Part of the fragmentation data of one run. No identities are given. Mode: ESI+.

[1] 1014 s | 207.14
data <- data.frame(mz = c(119.0365, 129.0636, 132.9097, 144.8952, 149.0415, 150.9888, 161.1022, 164.9592, 174.8047, 188.9332),
  intensity = c(13, 14, 64, 28, 13, 100, 10, 10, 31, 55))

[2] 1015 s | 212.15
data <- data.frame(mz = c(125.9590, 127.8711, 163.0058, 166.0245, 170.1038, 179.9520, 182.1617, 194.0299, 195.0529, 197.0892),
  intensity = c(33, 12, 22, 26, 81, 18, 22, 100, 16, 10))

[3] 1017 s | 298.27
data <- data.frame(mz = c(111.0856, 196.1139, 213.2157, 226.1258, 252.0191, 262.8212, 266.1866, 266.9510, 269.9848, 279.9648),
  intensity = c(11, 7, 6, 7, 18, 26, 14, 7, 17, 100))

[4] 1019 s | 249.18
data <- data.frame(mz = c(161.0110, 173.1195, 175.1395, 189.0134, 191.0356, 193.0754, 203.0528, 207.0459, 216.8095, 230.9859),
  intensity = c(3, 5, 4, 12, 5, 6, 11, 4, 9, 100))

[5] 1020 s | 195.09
data <- data.frame(mz = c(88.8855, 126.8850, 133.0114, 135.0325, 135.9196, 137.8952, 149.0331, 153.0066, 162.8299, 176.9725),
  intensity = c(48, 8, 38, 15, 8, 100, 18, 10, 67, 94))

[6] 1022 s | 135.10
data <- data.frame(mz = c(78.8933, 88.9392, 102.0000, 106.9197, 116.9161, 121.0833),
  intensity = c(39, 45, 10, 100, 59, 5))

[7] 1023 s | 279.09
data <- data.frame(mz = c(148.9881, 172.9724, 200.8714, 207.2342, 219.0042, 232.9496, 237.0865, 243.0904, 246.9660, 261.0770),
  intensity = c(20, 8, 100, 3, 4, 9, 3, 3, 34, 9))

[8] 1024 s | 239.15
data <- data.frame(mz = c(89.0064, 90.8953, 132.9791, 142.0369, 182.0581, 195.0686, 196.8301, 203.0512, 206.9433, 220.9891),
  intensity = c(17, 34, 82, 16, 83, 20, 25, 30, 58, 100))

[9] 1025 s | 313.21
data <- data.frame(mz = c(162.9915, 198.9287, 249.9651, 253.1664, 266.7993, 269.0349, 271.0826, 281.1342, 294.9942, 296.1944),
  intensity = c(22, 31, 24, 24, 67, 68, 55, 100, 28, 51))

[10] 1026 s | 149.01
data <- data.frame(mz = c(53.0733, 60.8858, 63.9882, 84.9593, 101.0014, 105.0694, 112.9246, 121.0279, 121.0398, 132.9257),
  intensity = c(2, 2, 2, 100, 2, 2, 2, 10, 5, 2))

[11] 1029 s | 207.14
data <- data.frame(mz = c(88.8628, 128.9433, 130.9236, 132.9477, 144.9732, 150.9483, 160.9821, 174.8598, 178.9356, 188.9409),
  intensity = c(31, 14, 11, 61, 42, 100, 16, 27, 9, 56))

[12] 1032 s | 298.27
data <- data.frame(mz = c(98.9473, 186.8798, 226.1620, 228.2656, 251.9416, 263.1757, 266.2918, 279.9559, 283.0265, 285.3461),
  intensity = c(7, 5, 9, 11, 8, 14, 8, 100, 8, 15))

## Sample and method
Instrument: LTQ Orbitrap XL
Preparation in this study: LC-HRMS/MS on LTQ Orbitrap XL, positive electrospray ionization mode.
Study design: Non-target screening of polar organic contaminants in Swiss wastewater effluent using high resolution MS/MS.
Method: positive mode, LTQ Orbitrap XL
Material: wastewater effluent
Title: Characterising Swiss Wastewater with HR-MS/MS 2014
Tags: Wastewater effluent
Accession: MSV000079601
